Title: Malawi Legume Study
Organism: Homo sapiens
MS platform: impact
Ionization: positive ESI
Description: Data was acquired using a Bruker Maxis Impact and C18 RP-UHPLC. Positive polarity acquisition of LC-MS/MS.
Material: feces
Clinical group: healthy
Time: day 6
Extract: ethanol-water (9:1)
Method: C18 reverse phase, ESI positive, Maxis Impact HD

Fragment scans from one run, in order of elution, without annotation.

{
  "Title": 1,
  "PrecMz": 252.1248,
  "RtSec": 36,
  "ions": [[206.121, 1000], [166.086, 561], [252.126, 526], [207.124, 242], [171.103, 159], [143.085, 138], [132.087, 131], [147.054, 121], [220.072, 118], [243.136, 114], [116.982, 111], [203.119, 111], [201.011, 100], [229.046, 100], [205.119, 93], [119.074, 90], [170.094, 90], [177.110, 90], [192.095, 90], [166.051, 86], [243.011, 86], [117.059, 83], [165.053, 80], [167.092, 80], [215.135, 80], [123.080, 76], [134.099, 73], [193.194, 73]]
}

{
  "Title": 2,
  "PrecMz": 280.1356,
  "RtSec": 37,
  "ions": [[136.078, 1000], [116.071, 490], [150.061, 435], [104.055, 207], [262.145, 155], [168.066, 112], [133.034, 84], [151.064, 80], [121.065, 79], [206.119, 76], [216.077, 76], [84.048, 68], [132.082, 67], [123.081, 53], [170.062, 53], [262.095, 47], [197.044, 46], [228.005, 46], [123.044, 45], [131.061, 44], [81.072, 42], [119.047, 41], [235.121, 41], [106.045, 40], [87.041, 39], [205.824, 39], [234.014, 39], [84.082, 38]]
}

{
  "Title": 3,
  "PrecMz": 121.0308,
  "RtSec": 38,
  "ions": [[96.997, 1000], [109.017, 955], [78.977, 778], [98.997, 778], [81.018, 711], [76.020, 511], [91.057, 489], [77.038, 444], [115.005, 355]]
}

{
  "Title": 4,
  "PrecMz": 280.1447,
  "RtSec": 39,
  "ions": [[136.077, 1000], [116.072, 755], [150.061, 312], [280.141, 160], [133.034, 126], [262.103, 96], [262.144, 96], [104.054, 92], [137.082, 90], [84.046, 72], [119.051, 63], [168.060, 54], [262.076, 52], [216.068, 49], [165.057, 45], [214.049, 41], [260.153, 36], [219.066, 35], [184.118, 33], [235.143, 32], [262.190, 32], [149.017, 31], [189.090, 31]]
}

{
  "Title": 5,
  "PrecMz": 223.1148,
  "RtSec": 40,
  "ions": [[176.108, 1000], [158.096, 224], [177.110, 119], [119.075, 82], [180.093, 45], [165.067, 35], [87.045, 34]]
}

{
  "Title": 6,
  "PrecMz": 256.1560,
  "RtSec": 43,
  "ions": [[256.155, 1000], [210.148, 251], [234.918, 102], [207.134, 93], [225.035, 93], [236.154, 78], [97.068, 69], [161.014, 69], [224.125, 69], [240.995, 69], [141.088, 65], [112.042, 63], [174.992, 63], [140.070, 61], [192.934, 56], [194.945, 56], [208.050, 56], [239.104, 56], [141.967, 52], [211.160, 52], [233.032, 52], [246.154, 52], [247.023, 52], [254.156, 52], [105.978, 48], [174.120, 48], [250.941, 48], [174.140, 45]]
}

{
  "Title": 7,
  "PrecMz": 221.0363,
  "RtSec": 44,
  "ions": [[176.109, 1000], [119.076, 148], [158.100, 146], [221.034, 91], [169.013, 83], [161.053, 74], [118.066, 70], [117.058, 64], [116.075, 62], [119.034, 60], [179.071, 58], [128.107, 56], [162.990, 54], [177.075, 52], [115.057, 50], [177.107, 50], [120.980, 49], [178.024, 49], [120.080, 47], [138.025, 47], [149.996, 47], [179.116, 47], [193.030, 43], [107.038, 41], [172.953, 41], [178.094, 41], [198.973, 41], [203.024, 41]]
}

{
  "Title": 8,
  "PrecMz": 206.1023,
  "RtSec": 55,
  "ions": [[188.072, 1000], [146.061, 380], [189.076, 128], [118.067, 125], [144.082, 111], [159.092, 93], [143.072, 36], [132.084, 35], [130.066, 34], [170.060, 31]]
}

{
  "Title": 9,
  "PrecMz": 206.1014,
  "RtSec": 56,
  "ions": [[188.071, 1000], [146.061, 394], [118.066, 130], [189.074, 95], [144.082, 86], [159.093, 77], [170.061, 58], [143.073, 45], [147.066, 36], [132.083, 35]]
}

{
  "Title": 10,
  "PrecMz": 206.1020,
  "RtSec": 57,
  "ions": [[188.072, 1000], [146.061, 250], [189.076, 140], [118.066, 67], [144.082, 65], [159.094, 47], [170.060, 45], [132.081, 34]]
}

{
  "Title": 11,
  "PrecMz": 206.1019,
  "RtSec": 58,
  "ions": [[188.072, 1000], [146.062, 491], [144.082, 132], [118.067, 124], [159.093, 109], [189.075, 100], [132.083, 71], [143.075, 51], [147.067, 48], [170.063, 43]]
}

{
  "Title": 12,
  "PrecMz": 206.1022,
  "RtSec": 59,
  "ions": [[188.072, 1000], [146.061, 316], [189.075, 149], [144.082, 73], [118.067, 68], [159.093, 63], [132.081, 39], [147.063, 32]]
}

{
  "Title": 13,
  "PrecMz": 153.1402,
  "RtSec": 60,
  "ions": [[138.028, 1000], [129.023, 311], [150.037, 94], [141.034, 89], [115.023, 77], [120.018, 52], [142.035, 49], [137.061, 48], [147.031, 47], [130.029, 44], [127.015, 35], [145.036, 35], [105.090, 32], [123.049, 31]]
}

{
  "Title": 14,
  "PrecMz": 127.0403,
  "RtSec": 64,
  "ions": [[127.041, 1000], [84.961, 726], [102.975, 117]]
}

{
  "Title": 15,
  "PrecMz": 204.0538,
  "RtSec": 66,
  "ions": [[188.074, 1000], [146.063, 427], [118.066, 190], [159.093, 188], [143.076, 142], [144.083, 142], [170.059, 142], [115.055, 99], [132.080, 96], [189.075, 94], [162.100, 87], [190.133, 87], [180.999, 80], [181.132, 75], [110.037, 72], [129.058, 60], [150.035, 58], [194.943, 58], [181.021, 55], [179.008, 53], [182.934, 53], [117.060, 51], [147.066, 51], [130.072, 41], [182.037, 41]]
}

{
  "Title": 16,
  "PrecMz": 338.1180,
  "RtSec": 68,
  "ions": [[130.067, 1000], [327.682, 214], [131.057, 206], [131.071, 163], [202.095, 151], [304.039, 135], [217.994, 131], [286.961, 131], [309.059, 131], [307.119, 115], [116.074, 111], [320.040, 107], [235.047, 103], [257.019, 103], [302.113, 103], [187.112, 99], [261.910, 95], [85.099, 91], [86.097, 91], [109.027, 91], [223.097, 91], [317.067, 91], [297.021, 87], [331.221, 87], [336.047, 83], [298.923, 79], [332.219, 79], [282.030, 75]]
}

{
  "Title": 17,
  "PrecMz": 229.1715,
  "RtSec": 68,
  "ions": [[116.071, 1000], [86.098, 522], [117.076, 125], [87.101, 47], [186.959, 42], [192.092, 33], [165.008, 31]]
}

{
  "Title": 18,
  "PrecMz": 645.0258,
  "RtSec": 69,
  "ions": [[386.407, 1000], [407.076, 923], [446.930, 872], [490.742, 846], [608.472, 769], [270.992, 744], [645.024, 744], [326.929, 718], [528.513, 718], [522.992, 692], [474.260, 667], [516.108, 667], [539.634, 667], [545.643, 667], [563.289, 667], [582.126, 667], [265.712, 641], [424.334, 641], [432.503, 641], [364.035, 616], [438.519, 616], [530.090, 616], [319.960, 590], [364.999, 590], [467.027, 590], [529.550, 590], [387.266, 564], [518.890, 564]]
}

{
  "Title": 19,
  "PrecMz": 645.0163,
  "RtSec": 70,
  "ions": [[526.140, 1000], [568.853, 953], [439.988, 810], [515.367, 786], [531.033, 786], [329.995, 762], [435.349, 762], [288.159, 714], [455.985, 667], [576.417, 667], [337.110, 643], [294.949, 619], [474.845, 619], [310.908, 596], [451.519, 596], [502.818, 596], [537.514, 596], [248.923, 571], [399.490, 571], [495.375, 571], [635.303, 571], [240.028, 548], [352.372, 548], [403.081, 548], [181.878, 524], [316.966, 524], [331.052, 524], [468.849, 524]]
}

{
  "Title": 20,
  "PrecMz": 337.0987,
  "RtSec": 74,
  "ions": [[130.066, 1000], [308.185, 300], [329.208, 300], [291.108, 233], [318.943, 227], [143.087, 221], [253.084, 208], [238.943, 196], [103.041, 190], [151.091, 190], [99.044, 172], [128.068, 172], [221.127, 172], [261.034, 172], [110.070, 166], [116.081, 166], [91.056, 159], [133.100, 159], [238.046, 159], [313.209, 159], [98.061, 153], [186.965, 153], [175.124, 147], [299.124, 147], [317.188, 147], [331.209, 147], [330.171, 141], [335.130, 141]]
}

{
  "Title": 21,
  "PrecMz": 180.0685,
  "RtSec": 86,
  "ions": [[105.034, 1000], [120.080, 118], [149.013, 95], [159.038, 84], [169.798, 82], [156.977, 79], [134.060, 76], [134.967, 66], [168.040, 66], [161.003, 63], [134.097, 55], [157.981, 53], [176.983, 53], [156.075, 47], [178.033, 45]]
}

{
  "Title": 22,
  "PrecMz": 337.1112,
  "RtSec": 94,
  "ions": [[282.028, 1000], [130.065, 768], [180.059, 625], [120.094, 589], [284.082, 589], [334.873, 589], [290.084, 500], [163.054, 482], [292.026, 482], [210.051, 464], [218.022, 464], [261.065, 464], [113.041, 447], [197.102, 447], [257.062, 429], [283.104, 429], [195.976, 411], [210.110, 411], [222.996, 411], [173.043, 393], [177.101, 393], [140.066, 375], [162.066, 375], [245.046, 375], [264.181, 375], [285.042, 375], [190.116, 357], [237.109, 357]]
}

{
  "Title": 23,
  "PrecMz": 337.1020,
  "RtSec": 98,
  "ions": [[130.066, 1000], [282.027, 249], [228.005, 176], [261.149, 159], [294.033, 150], [269.179, 142], [212.888, 137], [317.015, 137], [292.022, 125], [229.064, 120], [262.996, 120], [321.895, 120], [110.060, 116], [130.044, 116], [176.080, 116], [228.054, 116], [246.009, 116], [226.082, 112], [332.188, 112], [118.002, 107], [319.033, 107], [327.136, 107], [172.908, 99], [208.133, 99], [317.083, 99], [144.050, 94], [219.106, 94], [286.134, 94]]
}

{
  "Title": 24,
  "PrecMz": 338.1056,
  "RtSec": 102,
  "ions": [[130.065, 1000], [338.107, 463], [291.128, 229], [131.041, 181], [226.031, 181], [274.916, 154], [130.027, 149], [280.006, 149], [177.044, 144], [225.983, 144], [174.101, 128], [219.077, 128], [242.106, 128], [172.105, 122], [306.036, 122], [310.905, 122], [112.115, 112], [173.094, 112], [211.127, 112], [279.040, 112], [336.181, 112], [277.042, 106], [314.995, 106], [315.908, 106], [176.072, 96], [202.135, 96], [211.102, 96], [222.114, 96]]
}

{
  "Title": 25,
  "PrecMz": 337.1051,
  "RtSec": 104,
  "ions": [[337.105, 1000], [130.068, 227], [131.069, 142], [331.219, 87], [83.064, 84], [125.965, 71], [261.125, 71], [130.027, 69], [261.998, 69], [200.958, 61], [251.929, 61], [261.159, 61], [312.249, 61], [247.113, 58], [261.027, 58], [312.988, 58], [323.032, 58], [330.916, 58], [279.964, 55], [188.078, 53], [335.241, 47], [208.058, 45], [317.190, 45]]
}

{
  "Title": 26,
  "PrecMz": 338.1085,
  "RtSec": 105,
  "ions": [[338.106, 1000], [170.088, 216], [253.121, 182], [301.114, 177], [130.066, 171], [331.216, 171], [130.153, 166], [98.062, 160], [97.104, 138], [301.029, 138], [251.051, 127], [287.118, 127], [308.995, 127], [128.064, 122], [226.092, 122], [237.031, 122], [146.865, 116], [194.093, 110], [249.910, 110], [261.030, 110], [304.730, 110], [285.084, 105], [177.049, 99], [282.059, 99], [219.014, 94], [303.188, 94], [305.098, 94], [207.053, 88]]
}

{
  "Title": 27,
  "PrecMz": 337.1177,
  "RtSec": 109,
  "ions": [[331.220, 1000], [327.093, 690], [292.327, 620], [120.081, 465], [201.916, 450], [260.065, 437], [119.039, 422], [275.055, 366], [312.003, 366], [259.020, 352], [288.205, 338], [313.212, 338], [169.032, 324], [298.065, 324], [308.912, 324], [146.060, 310], [160.113, 296], [219.021, 296], [210.115, 282], [285.962, 282], [212.097, 268], [267.062, 268], [315.184, 268], [331.867, 268], [122.102, 253], [113.068, 225]]
}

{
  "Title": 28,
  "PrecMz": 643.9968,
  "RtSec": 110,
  "ions": [[366.811, 1000], [410.928, 916], [312.073, 888], [354.087, 888], [168.065, 833], [544.679, 833], [334.887, 805], [571.906, 805], [253.867, 750], [544.446, 750], [424.408, 722], [492.394, 695], [249.005, 666], [264.135, 666], [445.523, 666], [610.791, 666], [388.736, 638], [622.011, 638], [478.240, 611], [527.140, 611], [158.099, 583], [381.031, 583], [389.131, 583], [582.521, 583], [187.144, 555], [257.082, 555], [282.971, 555], [439.198, 528]]
}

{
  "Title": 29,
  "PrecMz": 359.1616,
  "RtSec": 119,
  "ions": [[359.162, 1000], [357.144, 59], [342.199, 58], [349.706, 51], [341.167, 49], [229.103, 48], [231.062, 46], [307.080, 43], [149.889, 42], [141.103, 41], [184.100, 39], [215.141, 39], [317.661, 39], [318.187, 39], [321.764, 39], [86.097, 38], [196.085, 37], [201.121, 37], [343.218, 37], [235.144, 36], [245.123, 36], [288.891, 36], [193.017, 34], [203.217, 33], [129.106, 32], [264.108, 32], [310.958, 32], [346.408, 32]]
}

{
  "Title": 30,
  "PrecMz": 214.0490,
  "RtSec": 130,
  "ions": [[214.049, 1000], [157.068, 104], [172.962, 92], [185.057, 92], [171.107, 89], [113.981, 86], [125.975, 83], [171.088, 83], [188.057, 83], [174.080, 80], [173.032, 77], [105.033, 68], [144.000, 68], [132.964, 64], [158.059, 64], [120.055, 61], [176.953, 58], [195.074, 58], [84.958, 55], [156.006, 52], [190.972, 52]]
}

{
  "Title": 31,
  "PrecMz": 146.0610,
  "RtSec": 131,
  "ions": [[146.063, 1000], [122.018, 316], [128.050, 262], [124.012, 159], [118.093, 100], [132.025, 100], [116.995, 96], [81.034, 93], [104.977, 70], [84.959, 53]]
}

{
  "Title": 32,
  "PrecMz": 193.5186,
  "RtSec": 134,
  "ions": [[135.046, 1000], [156.012, 750], [121.067, 691], [171.986, 691], [150.033, 588], [184.046, 574], [187.130, 471], [133.075, 456], [109.094, 427], [159.014, 427], [146.061, 382], [149.009, 353], [131.976, 338], [187.974, 338], [120.077, 323], [142.069, 323], [125.022, 309], [147.065, 309], [149.939, 309], [166.099, 309], [177.110, 309], [129.100, 294], [162.084, 294], [165.033, 294], [92.053, 279], [152.954, 265], [148.024, 250], [140.017, 235]]
}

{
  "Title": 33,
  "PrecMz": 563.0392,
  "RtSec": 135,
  "ions": [[293.015, 1000], [295.008, 188], [294.018, 136], [311.038, 100], [271.029, 62], [474.532, 54], [156.016, 50], [173.126, 50], [445.906, 47], [411.003, 45], [223.034, 42], [509.488, 42], [511.010, 41], [427.073, 39], [241.012, 38], [445.229, 38], [468.232, 37], [196.037, 35], [279.120, 35], [366.164, 35], [425.012, 35], [549.294, 35], [136.076, 34], [208.175, 34], [250.007, 34], [295.071, 34], [321.065, 34], [322.659, 34]]
}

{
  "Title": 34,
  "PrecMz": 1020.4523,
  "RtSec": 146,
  "ions": [[213.124, 1000], [1020.455, 768], [874.388, 301], [155.079, 246], [371.192, 225], [548.479, 225], [256.128, 214], [671.318, 201], [215.114, 194], [557.275, 190], [686.742, 187], [273.134, 183], [270.143, 156], [384.174, 156], [402.186, 149], [203.103, 145], [672.342, 145], [301.138, 142], [999.171, 142], [385.151, 135], [796.413, 135], [481.220, 131], [504.215, 131], [853.628, 128], [476.210, 125], [284.098, 121], [569.224, 118], [895.764, 118]]
}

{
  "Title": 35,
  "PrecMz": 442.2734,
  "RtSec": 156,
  "ions": [[206.120, 1000], [440.251, 654], [277.194, 512], [149.061, 451], [107.051, 321], [147.049, 315], [251.206, 284], [325.329, 278], [400.708, 271], [293.218, 253], [344.896, 247], [361.297, 235], [116.074, 228], [297.094, 228], [148.050, 222], [205.138, 216], [358.688, 210], [368.851, 210], [129.073, 204], [207.120, 204], [437.437, 204], [95.072, 198], [204.042, 198], [240.003, 198], [240.162, 198], [244.055, 198], [422.171, 198], [151.088, 191]]
}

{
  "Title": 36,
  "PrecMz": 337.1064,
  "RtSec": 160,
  "ions": [[337.106, 1000], [131.002, 100], [295.174, 95], [331.214, 81], [246.026, 64], [209.137, 60], [199.156, 55], [112.991, 53], [116.079, 51], [194.116, 51], [170.085, 49], [205.100, 49], [223.099, 49], [125.047, 47], [335.186, 47], [175.029, 45], [312.216, 45], [110.070, 43], [190.122, 43], [84.082, 42], [86.095, 42], [164.046, 42], [177.054, 42], [83.050, 40], [268.069, 40], [315.250, 40], [317.218, 40], [127.036, 38]]
}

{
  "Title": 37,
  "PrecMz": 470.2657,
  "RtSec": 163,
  "ions": [[470.267, 1000], [324.228, 205], [147.047, 165], [236.131, 165], [294.221, 161], [145.030, 148], [177.060, 140], [468.256, 106], [206.123, 94], [237.135, 91], [307.205, 80], [86.100, 76], [398.080, 65], [228.141, 61], [446.122, 60], [210.207, 58], [347.139, 58], [468.105, 55], [279.054, 54], [468.205, 54], [227.998, 52], [377.780, 52], [394.358, 52], [102.058, 49], [196.941, 49], [267.135, 49], [447.747, 49], [309.214, 46]]
}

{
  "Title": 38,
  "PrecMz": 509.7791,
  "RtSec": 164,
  "ions": [[187.107, 1000], [507.277, 223], [188.119, 213], [209.086, 141], [442.201, 141], [430.664, 127], [492.280, 124], [489.702, 120], [241.021, 117], [412.014, 117], [479.864, 117], [447.071, 113], [198.124, 110], [222.109, 110], [228.185, 107], [323.053, 107], [482.686, 107], [413.248, 103], [465.991, 103], [306.085, 100], [112.114, 96], [304.155, 96], [411.109, 96], [157.066, 93], [213.129, 93], [222.941, 93], [294.186, 93], [369.027, 93]]
}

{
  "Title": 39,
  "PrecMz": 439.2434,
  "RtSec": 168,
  "ions": [[147.046, 1000], [204.104, 921], [292.203, 655], [275.177, 288], [439.240, 249], [293.204, 151], [274.197, 116], [277.194, 102], [148.047, 98], [119.050, 89], [120.093, 81], [351.369, 77], [398.207, 74], [205.106, 72], [380.989, 63], [408.734, 63], [312.156, 61], [263.128, 60], [349.121, 60], [316.872, 58], [348.120, 58], [367.884, 56], [318.188, 54], [129.102, 53], [185.166, 53], [279.175, 53], [325.067, 53], [393.994, 53]]
}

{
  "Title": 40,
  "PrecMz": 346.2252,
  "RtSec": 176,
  "ions": [[346.227, 1000], [241.143, 115], [287.148, 102], [85.029, 75], [147.056, 63], [261.723, 63], [298.972, 63], [344.206, 61], [303.957, 57], [310.062, 57], [89.061, 49], [180.103, 49], [314.174, 48], [335.147, 48], [325.184, 46], [332.960, 46], [286.037, 45], [322.024, 45], [198.033, 43], [294.077, 43], [306.013, 43], [343.185, 43], [153.064, 42], [313.190, 42], [86.096, 40], [216.105, 40], [299.056, 40], [84.081, 39]]
}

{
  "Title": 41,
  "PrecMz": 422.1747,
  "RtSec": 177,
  "ions": [[180.103, 1000], [301.152, 849], [302.164, 132], [303.164, 132], [180.070, 114], [331.216, 104], [299.105, 102], [299.150, 94], [404.243, 92], [138.095, 75], [179.041, 73], [401.126, 69], [77.009, 65], [270.016, 63], [337.088, 61], [211.112, 59], [379.244, 59], [229.163, 57], [384.413, 57], [256.095, 55], [142.124, 53], [205.115, 53], [274.009, 53], [314.125, 53], [342.109, 53], [298.990, 51], [310.167, 51], [348.870, 51]]
}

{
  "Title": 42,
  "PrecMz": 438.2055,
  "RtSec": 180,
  "ions": [[438.202, 1000], [272.156, 345], [301.154, 285], [257.130, 244], [394.223, 209], [296.114, 133], [364.094, 133], [163.009, 127], [347.193, 123], [271.147, 120], [419.272, 117], [196.094, 114], [424.057, 114], [138.060, 111], [223.094, 111], [259.147, 108], [313.159, 101], [347.077, 101], [360.241, 101], [336.360, 95], [367.003, 95], [421.244, 95], [140.069, 92], [200.123, 92], [253.120, 92], [199.898, 89], [248.059, 89], [83.050, 85]]
}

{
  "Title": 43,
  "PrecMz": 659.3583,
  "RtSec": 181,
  "ions": [[659.354, 1000], [229.157, 545], [226.157, 300], [157.062, 216], [313.196, 171], [159.081, 168], [246.110, 165], [535.725, 161], [442.352, 155], [129.104, 142], [333.148, 135], [548.536, 119], [496.306, 116], [410.086, 110], [136.073, 103], [227.161, 103], [269.136, 103], [525.972, 103], [594.831, 103], [553.390, 97], [557.180, 97], [204.096, 94], [472.570, 94], [446.907, 90], [496.051, 90], [532.300, 90], [544.690, 90], [119.093, 87]]
}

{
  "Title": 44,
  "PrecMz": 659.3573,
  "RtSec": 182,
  "ions": [[659.360, 1000], [229.159, 502], [228.097, 211], [157.060, 191], [226.155, 104], [182.099, 96], [333.144, 91], [570.214, 91], [286.149, 89], [185.093, 87], [199.114, 84], [536.816, 84], [408.398, 82], [548.488, 82], [597.758, 82], [132.110, 80], [531.164, 80], [592.342, 80], [474.727, 73], [559.326, 73], [456.900, 71], [493.804, 71], [518.320, 69], [522.119, 69], [535.307, 69], [376.950, 67], [425.669, 67], [451.469, 67]]
}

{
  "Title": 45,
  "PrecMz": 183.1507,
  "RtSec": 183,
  "ions": [[156.141, 1000], [183.153, 674], [159.970, 121], [85.069, 68], [97.969, 50], [157.145, 46], [160.056, 39], [117.986, 35], [177.026, 34]]
}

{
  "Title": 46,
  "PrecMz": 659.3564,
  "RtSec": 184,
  "ions": [[659.354, 1000], [229.157, 262], [157.063, 178], [226.164, 146], [175.073, 131], [472.309, 113], [246.108, 102], [307.215, 98], [159.076, 96], [231.147, 96], [279.140, 94], [333.144, 94], [202.129, 84], [215.142, 84], [228.103, 82], [199.110, 80], [287.141, 80], [496.290, 76], [656.811, 76], [382.207, 74], [636.603, 74], [200.108, 72], [479.662, 72], [570.137, 70], [339.073, 68], [376.225, 68], [493.299, 68], [610.359, 68]]
}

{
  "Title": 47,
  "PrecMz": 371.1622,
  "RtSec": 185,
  "ions": [[371.162, 1000], [303.162, 129], [215.089, 95], [86.083, 93], [302.147, 78], [369.119, 78], [286.231, 76], [279.037, 72], [301.296, 72], [329.103, 72], [244.996, 70], [265.998, 68], [349.004, 68], [173.131, 66], [191.068, 64], [225.099, 64], [323.141, 64], [241.156, 61], [149.093, 59], [232.143, 59], [344.756, 59], [174.926, 57], [351.679, 57], [189.008, 55], [369.189, 55], [160.140, 53], [240.902, 53], [261.009, 53]]
}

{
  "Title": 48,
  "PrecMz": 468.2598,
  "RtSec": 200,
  "ions": [[344.177, 1000], [466.233, 471], [345.179, 255], [212.130, 219], [86.099, 188], [211.123, 165], [120.079, 148], [343.181, 148], [271.146, 132], [246.204, 109], [289.196, 104], [290.132, 104], [454.060, 104], [344.125, 101], [466.287, 101], [285.161, 98], [366.724, 98], [301.157, 92], [344.094, 92], [459.154, 92], [465.246, 92], [409.271, 90], [285.124, 87], [346.140, 87], [353.163, 84], [372.970, 84], [426.161, 84], [318.188, 81]]
}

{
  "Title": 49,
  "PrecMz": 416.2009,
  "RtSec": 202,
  "ions": [[294.136, 1000], [416.199, 283], [86.098, 238], [219.096, 217], [295.142, 190], [250.151, 137], [405.701, 137], [357.105, 113], [381.989, 110], [181.060, 101], [188.985, 98], [148.061, 95], [153.102, 95], [200.913, 95], [279.887, 95], [355.073, 95], [187.140, 89], [287.982, 86], [366.192, 86], [84.960, 83], [165.095, 83], [308.079, 83], [145.110, 80], [136.071, 77], [169.007, 77], [233.161, 77], [347.021, 77], [361.017, 77]]
}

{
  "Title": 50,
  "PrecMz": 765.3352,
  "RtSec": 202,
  "ions": [[519.200, 1000], [765.331, 436], [520.206, 266], [343.163, 248], [385.179, 169], [661.196, 147], [763.330, 147], [528.100, 122], [306.088, 119], [555.110, 119], [537.520, 116], [238.152, 113], [330.109, 110], [284.153, 103], [307.145, 97], [533.210, 97], [350.214, 94], [382.149, 94], [534.181, 94], [595.233, 94], [701.346, 94], [717.177, 94], [288.023, 91], [520.070, 91], [366.029, 88], [404.404, 88], [622.017, 88], [622.752, 88]]
}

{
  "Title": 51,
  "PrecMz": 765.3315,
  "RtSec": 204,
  "ions": [[519.196, 1000], [520.199, 406], [765.337, 324], [343.173, 281], [314.174, 119], [703.089, 96], [364.712, 91], [642.267, 91], [763.655, 87], [466.238, 78], [474.196, 78], [505.293, 78], [570.269, 78], [115.053, 75], [630.082, 75], [763.304, 75], [416.157, 73], [646.108, 73], [472.215, 71], [501.180, 68], [596.988, 68], [127.122, 66], [302.165, 66], [621.963, 66], [246.140, 64], [650.238, 64], [671.352, 64], [736.211, 64]]
}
